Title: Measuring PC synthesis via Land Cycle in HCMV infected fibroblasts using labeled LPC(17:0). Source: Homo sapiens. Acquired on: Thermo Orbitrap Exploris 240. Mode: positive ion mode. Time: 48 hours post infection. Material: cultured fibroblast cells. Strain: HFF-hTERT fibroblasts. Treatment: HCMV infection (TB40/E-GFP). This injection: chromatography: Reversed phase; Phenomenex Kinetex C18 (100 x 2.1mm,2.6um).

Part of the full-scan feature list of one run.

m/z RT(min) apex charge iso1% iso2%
341.2685 16.14 1.1e5 - - -
517.4466 16.14 1.0e5 - - -
906.8471 16.14 9.8e4 - - -
537.5352 16.14 9.7e4 - - -
962.9100 16.14 9.7e4 - - -
852.8008 16.14 9.6e4 - - -
585.4837 16.14 9.4e4 - - -
681.4832 16.14 9.4e4 - - -
462.2657 16.14 8.6e4 - - -
415.2114 16.14 8.5e4 - - -
574.3160 16.14 8.4e4 - - -
490.3162 16.14 8.1e4 - - -
866.8159 16.14 7.2e4 - - -
895.7563 16.14 6.6e4 - - -
394.1780 16.14 6.2e4 - - -
930.8473 16.14 6.0e4 - - -
430.2587 16.14 6.0e4 - - -
890.8157 16.14 5.9e4 - - -
948.8943 16.14 5.9e4 - - -
420.2461 16.14 5.6e4 - - -
313.2737 16.14 5.4e4 - - -
722.5266 16.14 5.2e4 - - -
353.2661 16.15 8.5e4 - - -
968.8625 16.15 5.3e4 - - -
756.6976 16.15 5.3e4 - - -
741.6791 16.15 5.3e4 - - -
497.3815 16.20 1.2e5 - - -
209.1172 16.29 6.3e5 - - -
535.1525 16.40 6.8e4 - - -
665.5691 16.45 6.2e4 - - -
906.2578 16.45 5.2e4 1 66 -
988.9227 16.53 6.7e4 - - -
424.2175 16.55 1.8e5 - - -
401.1845 16.59 6.5e4 - - -
579.2715 16.62 7.0e4 - - -
209.1172 16.70 7.0e5 - - -
536.4001 16.70 1.4e5 - - -
751.5610 16.71 9.5e4 - - -
665.3081 16.79 9.7e4 - - -
417.1439 16.82 8.4e4 - - -
768.7066 16.86 6.0e4 - - -
493.2584 16.97 7.0e4 - - -
521.4392 16.99 5.5e4 - - -
596.3579 17.00 5.4e4 - - -
668.5820 17.00 5.3e4 - - -
683.3184 17.07 1.9e5 - - -
470.2229 17.07 6.6e4 - - -
409.1621 17.10 1.5e5 1 35 -
453.2247 17.14 2.2e5 - - -
666.3115 17.15 5.3e4 - - -
427.1726 17.16 3.2e5 - - -
878.8163 17.16 8.7e4 - - -
962.9095 17.23 6.5e4 - - -
707.3545 17.25 7.0e4 - - -
611.4133 17.25 6.1e4 - - -
880.7430 17.25 5.3e4 - - -
413.1931 17.26 5.2e4 - - -
471.2141 17.29 2.7e5 - - -
558.4210 17.30 1.1e5 1 26 -
904.8323 17.30 8.5e4 - - -
488.3006 17.32 9.6e4 - - -
757.3549 17.33 6.0e4 - - -
811.7568 17.36 5.8e4 - - -
381.1672 17.37 6.6e5 - - -
428.1760 17.37 9.1e4 - - -
484.2750 17.38 8.4e4 - - -
767.4119 17.38 6.3e4 1 47 -
906.8468 17.38 5.8e4 - - -
512.2642 17.42 5.8e4 - - -
377.2151 17.45 2.7e5 - - -
415.1517 17.49 1.1e5 - - -
454.2281 17.49 7.3e4 - - -
441.1883 17.51 6.9e4 - - -
286.3015 17.52 8.0e4 - - -
773.3650 17.52 5.6e4 - - -
660.3528 17.55 7.9e4 - - -
532.2749 17.56 6.5e4 - - -
988.9223 17.58 6.0e4 - - -
526.2022 17.59 1.2e5 - - -
484.1553 17.60 2.1e5 - - -
678.3631 17.60 7.2e4 - - -
517.2195 17.62 7.3e4 - - -
423.2142 17.63 6.5e5 - - -
442.2280 17.64 3.8e5 1 16 -
469.2196 17.64 2.0e5 - - -
422.2173 17.64 2.0e5 1 31 -
491.2311 17.66 6.0e4 - - -
485.1587 17.66 5.6e4 - - -
464.3733 17.67 1.2e5 - - -
431.2428 17.67 7.3e4 - - -
483.2716 17.68 4.5e5 - - -
528.4107 17.68 2.1e5 - - -
382.1706 17.68 1.8e5 - - -
660.4890 17.68 1.7e5 - - -
521.3665 17.68 1.7e5 - - -
878.8155 17.68 1.1e5 - - -
563.4142 17.68 1.1e5 - - -
543.4294 17.68 6.7e4 - - -
478.3890 17.70 6.1e5 - - -
568.3630 17.70 4.3e5 - - -
600.5196 17.70 3.9e5 - - -
490.2279 17.70 2.7e5 - - -
586.4524 17.70 1.9e5 - - -
630.4784 17.70 1.6e5 - - -
700.6354 17.70 1.5e5 - - -
685.6164 17.70 1.2e5 - - -
380.3522 17.70 9.8e4 - - -
472.2174 17.70 9.6e4 - - -
713.6478 17.70 8.3e4 - - -
684.3218 17.70 8.1e4 - - -
506.3110 17.70 7.4e4 - - -
726.3688 17.70 7.4e4 - - -
658.4098 17.70 7.2e4 1 46 -
630.5573 17.70 6.2e4 - - -
372.3472 17.70 5.7e4 - - -
479.3196 17.71 2.1e5 - - -
494.4113 17.71 1.4e5 - - -
516.3319 17.71 1.1e5 - - -
395.2258 17.74 3.2e5 - - -
531.2716 17.75 1.9e5 - - -
878.8166 17.75 8.4e4 - - -
551.3561 17.78 7.9e4 - - -
725.3654 17.79 1.5e5 - - -
457.1986 17.79 6.1e4 - - -
548.3581 17.81 9.0e4 1 30 -
702.3995 17.81 7.9e4 - - -
420.3189 17.81 5.4e4 - - -
526.3162 17.82 2.5e5 - - -
457.1364 17.82 1.3e5 - - -
412.1885 17.82 7.6e4 - - -
209.1172 17.84 7.4e5 - - -
572.4366 17.84 2.2e5 1 36 -
968.8629 17.84 5.7e4 - - -
400.1811 17.85 5.6e5 - - -
460.3057 17.85 2.0e5 - - -
629.5541 17.85 1.8e5 - - -
720.4101 17.85 7.5e4 - - -
299.0616 17.85 5.3e4 - - -
906.8467 17.88 5.5e4 - - -
904.8321 17.90 8.0e4 - - -
988.9238 17.92 5.6e4 - - -
366.3730 17.93 9.9e4 - - -
212.2009 17.93 5.3e4 - - -
569.3664 17.95 1.9e5 - - -
962.9087 17.95 6.1e4 - - -
419.2428 17.97 1.9e5 - - -
448.2693 17.97 1.2e5 - - -
610.4099 17.99 1.3e5 - - -
548.3944 17.99 6.4e4 - - -
502.3526 18.00 3.6e5 - - -
485.2725 18.00 2.0e5 - - -
479.3923 18.00 1.9e5 - - -
470.3686 18.00 6.9e4 - - -
568.2491 18.00 5.3e4 - - -
461.3090 18.05 7.7e4 - - -
562.4100 18.07 2.7e5 - - -
488.3369 18.07 8.7e4 - - -
398.3628 18.12 3.1e5 - - -
550.3526 18.12 2.1e5 - - -
657.5854 18.12 1.9e5 - - -
602.4472 18.12 9.0e4 - - -
554.3474 18.12 8.0e4 - - -
573.4916 18.12 6.9e4 - - -
313.2736 18.12 5.2e4 - - -
503.3559 18.14 1.3e5 - - -
520.3631 18.18 4.6e5 - - -
499.1832 18.18 6.6e4 - - -
466.1447 18.21 7.9e4 - - -
209.1172 18.22 7.3e5 - - -
601.5232 18.25 1.4e5 - - -
442.2951 18.25 1.1e5 - - -
341.3049 18.25 5.9e4 - - -
514.3949 18.26 9.3e4 - - -
506.3474 18.27 7.7e4 - - -
214.2165 18.27 5.5e4 - - -
631.4817 18.29 6.4e4 - - -
358.3679 18.33 1.0e5 - - -
405.2101 18.33 9.9e4 - - -
681.4829 18.33 6.0e4 - - -
399.3662 18.37 9.2e4 - - -
904.8303 18.38 6.4e4 1 82 -
377.1959 18.45 1.3e5 - - -
529.4140 18.48 6.5e4 - - -
762.5567 18.49 5.4e4 - - -
766.5799 18.54 6.1e4 - - -
576.4174 18.55 5.8e4 - - -
904.8309 18.62 6.6e4 - - -
371.3155 18.67 6.6e4 - - -
532.3631 18.70 7.2e4 - - -
450.3577 18.77 2.7e5 - - -
426.3425 18.77 5.7e4 - - -
642.3422 18.80 9.4e4 - - -
878.8162 18.85 6.6e4 - - -
587.4557 18.86 6.7e4 - - -
508.1918 18.88 5.2e4 - - -
762.4566 18.93 7.0e4 - - -
904.8319 18.95 6.2e4 - - -
676.5562 18.95 5.9e4 - - -
962.9088 19.00 5.4e4 - - -
451.3610 19.03 1.0e5 - - -
228.2322 19.12 5.5e4 - - -
467.1652 19.15 1.0e5 - - -
904.8317 19.15 6.3e4 - - -
520.4359 19.21 1.3e5 - - -
617.4661 19.25 6.9e4 - - -
274.2740 19.29 1.7e5 - - -
661.4923 19.32 6.1e4 - - -
279.1590 19.33 1.8e5 - - -
302.3052 19.37 7.0e4 - - -
381.2975 19.40 8.7e4 - - -
339.3450 19.47 1.2e5 - - -
357.3183 19.51 8.0e4 - - -
509.2121 19.51 5.2e4 - - -
282.2791 19.67 5.9e4 - - -
288.2896 19.71 5.2e4 - - -
904.8308 19.80 7.1e4 - - -
474.0711 19.93 1.7e5 - - -
401.1845 19.95 6.8e4 - - -
535.3968 19.97 3.9e5 - - -
904.8308 19.97 6.9e4 - - -
420.3447 20.00 8.3e4 - - -
475.0745 20.07 5.2e4 - - -
751.5611 20.40 9.2e4 - - -
616.4627 20.43 2.0e5 - - -
440.3581 20.43 1.3e5 - - -
467.2621 20.43 1.1e5 - - -
410.3476 20.43 8.7e4 - - -
962.9086 20.43 6.0e4 1 61 -
225.1961 20.44 8.5e4 - - -
904.8321 20.71 6.7e4 - - -
335.2791 20.87 6.8e4 - - -
878.8160 21.04 5.7e4 - - -
312.3260 21.15 6.9e4 - - -
349.2947 21.18 7.7e4 - - -
396.3472 21.18 7.1e4 - - -
906.8474 21.18 5.4e4 - - -
490.3890 21.21 6.2e4 - - -
363.1566 21.33 1.6e5 - - -
521.4393 21.37 5.3e4 - - -
594.2620 21.48 5.2e4 - - -
878.8162 21.61 6.0e4 - - -
258.2701 21.62 8.8e4 - - -
507.3655 21.66 1.1e5 - - -
495.2716 21.67 5.6e4 - - -
285.1539 21.67 5.6e4 - - -
513.8425 21.70 1.3e5 - - -
752.3997 21.74 5.2e4 - - -
718.5306 21.76 8.2e4 1 43 -
498.3999 21.78 1.7e5 - - -
445.2697 21.78 7.9e4 - - -
690.4993 21.78 5.3e4 - - -
435.3217 21.80 1.2e5 1 24 -
613.5145 21.80 8.5e4 - - -
748.5411 21.80 5.4e4 - - -
295.9565 21.81 1.4e5 - - -
704.5150 21.81 9.9e4 1 41 -
520.3328 21.82 1.1e5 - - -
543.3404 21.82 6.2e4 2 69 -
476.3067 21.82 6.1e4 - - -
876.5303 21.82 5.4e4 - - -
564.3591 21.84 1.4e5 1 30 -
446.2902 21.84 7.7e4 - - -
920.5564 21.84 6.5e4 - - -
414.2695 21.85 2.6e5 - - -
774.6002 21.85 2.1e5 - - -
445.2334 21.85 2.0e5 1 26 -
760.5847 21.85 1.8e5 - - -
607.4336 21.85 1.7e5 1 34 -
608.3852 21.85 1.4e5 1 21 -
587.3666 21.85 8.9e4 2 63 -
565.3533 21.85 7.9e4 2 85 -
310.0085 21.85 7.0e4 - - -
917.6982 21.85 5.2e4 - - -
579.4022 21.87 1.9e5 1 45 -
306.2766 21.87 1.5e5 - - -
652.4114 21.87 8.2e4 - - -
397.1412 21.88 1.1e5 1 24 -
505.1989 21.88 9.0e4 1 43 -
609.3794 21.88 6.4e4 2 87 -
696.4376 21.88 6.2e4 - - -
425.1361 21.89 6.5e4 - - -
631.3926 21.89 6.4e4 - - -
447.9040 21.89 6.3e4 - - -
663.4959 21.89 6.2e4 - - -
635.4648 21.91 1.2e5 1 41 -
551.3709 21.91 1.0e5 1 33 -
497.3818 21.91 9.2e4 - - -
439.1882 21.91 8.2e4 1 32 -
557.3484 21.91 6.4e4 - - -
278.2453 21.92 2.2e5 - - -
429.2402 21.92 1.4e5 1 27 -
420.8850 21.92 7.1e4 - - -
488.8723 21.92 5.7e4 - - -
379.1307 21.93 1.8e5 - - -
362.9263 21.93 1.2e5 - - -
472.9020 21.93 5.6e4 - - -
608.8770 21.93 5.5e4 - - -
828.8093 21.93 5.3e4 - - -
430.9139 21.95 3.2e5 1 8 -
498.9014 21.95 2.1e5 - - -
760.8218 21.95 6.9e4 - - -
624.8473 21.95 5.4e4 - - -
226.9515 21.96 3.2e5 - - -
702.8634 21.96 2.1e5 1 13 -
566.8888 21.96 2.0e5 1 9 -
770.8506 21.96 1.5e5 - - -
634.8762 21.96 1.3e5 1 14 -
692.8346 21.96 9.4e4 - - -
719.8535 21.96 5.2e4 - - -
838.8376 21.98 1.3e5 - - -
540.8896 21.98 6.2e4 - - -
556.8598 21.98 5.7e4 - - -
288.9219 22.02 1.0e5 - - -
513.8430 22.54 1.1e5 - - -
513.8429 22.73 5.8e5 - - -
760.5847 22.95 5.5e4 - - -
350.8924 23.50 8.7e4 - - -
282.9049 23.58 7.3e4 - - -
214.9176 23.62 7.7e4 - - -
288.9219 23.74 1.3e5 - - -
209.1172 26.29 9.9e4 - - -
436.2693 26.46 3.3e5 - - -
484.2691 26.46 2.6e5 - - -
274.2740 26.47 1.3e5 1 27 -
464.2642 26.49 6.8e4 - - -
489.2246 26.50 2.1e5 - - -
485.2725 26.50 9.4e4 - - -
602.4472 26.53 5.8e4 - - -
295.1903 26.54 5.7e4 - - -
309.2060 26.55 8.2e4 - - -
277.1797 26.55 8.1e4 - - -
448.2693 26.55 7.1e4 - - -
725.3654 26.55 5.9e4 1 66 -
358.2012 26.57 6.4e5 1 22 -
221.1172 26.57 1.1e5 - - -
302.3052 26.57 7.3e4 1 25 -
660.3526 26.57 5.7e4 - - -
418.2587 26.58 3.5e5 1 30 -
704.5147 26.58 8.4e4 - - -
720.4100 26.58 7.8e4 1 48 -
646.4732 26.58 5.6e4 - - -
478.3162 26.59 3.8e5 1 30 -
558.4210 26.59 6.7e4 - - -
327.0780 26.59 6.7e4 - - -
299.0615 26.59 6.1e4 - - -
514.3947 26.59 5.6e4 - - -
209.1172 26.61 2.9e5 - - -
423.2142 26.61 2.6e5 1 33 -
562.4098 26.61 8.1e4 - - -
453.2247 26.61 7.9e4 1 35 -
661.4923 26.61 5.4e4 - - -
483.2715 26.62 2.2e5 1 18 -
892.5400 26.62 6.2e4 - - -
848.5140 26.62 5.9e4 1 75 -
543.4295 26.62 5.2e4 - - -
572.4366 26.64 1.9e5 1 27 -
471.2140 26.64 1.5e5 1 34 -
616.4626 26.64 1.5e5 1 39 -
251.1641 26.64 1.2e5 - - -
674.5042 26.64 1.1e5 1 54 -
531.2716 26.64 1.0e5 - - -
414.2639 26.64 7.6e4 - - -
804.4882 26.64 6.6e4 1 49 -
639.3972 26.64 6.6e4 - - -
631.4816 26.64 5.4e4 - - -
528.4105 26.65 1.7e5 1 39 -
660.4889 26.65 1.2e5 - - -
371.1627 26.65 8.0e4 - - -
760.4620 26.65 6.3e4 1 59 -
643.3454 26.65 5.3e4 - - -
466.2586 26.66 2.5e5 1 31 -
526.3161 26.66 1.8e5 1 47 -
399.2506 26.66 1.5e5 - - -
484.3843 26.66 1.2e5 1 27 -
550.3526 26.66 7.4e4 1 36 -
330.3365 26.66 6.5e4 - - -
258.2699 26.66 5.7e4 - - -
574.3160 26.68 9.4e4 1 42 -
610.4098 26.68 6.5e4 - - -
718.5305 26.68 6.5e4 - - -
703.4026 26.68 6.3e4 - - -
573.3583 26.68 6.1e4 - - -
716.4359 26.68 6.0e4 1 42 -
403.2326 26.69 1.2e5 - - -
642.3421 26.69 1.1e5 - - -
396.3320 26.69 7.0e4 - - -
644.4938 26.69 6.1e4 - - -
586.4522 26.70 2.0e5 1 37 -
630.4783 26.70 1.5e5 - - -
440.3581 26.70 9.1e4 - - -
952.5767 26.70 5.7e4 - - -
542.4261 26.72 1.9e5 - - -
498.3999 26.72 1.5e5 - - -
512.4156 26.72 8.6e4 - - -
767.4119 26.72 8.1e4 - - -
762.4566 26.72 8.0e4 1 56 -
908.5503 26.72 7.8e4 1 47 -
996.6028 26.72 5.5e4 1 63 -
702.3993 26.73 1.3e5 - - -
258.2700 26.73 9.2e4 - - -
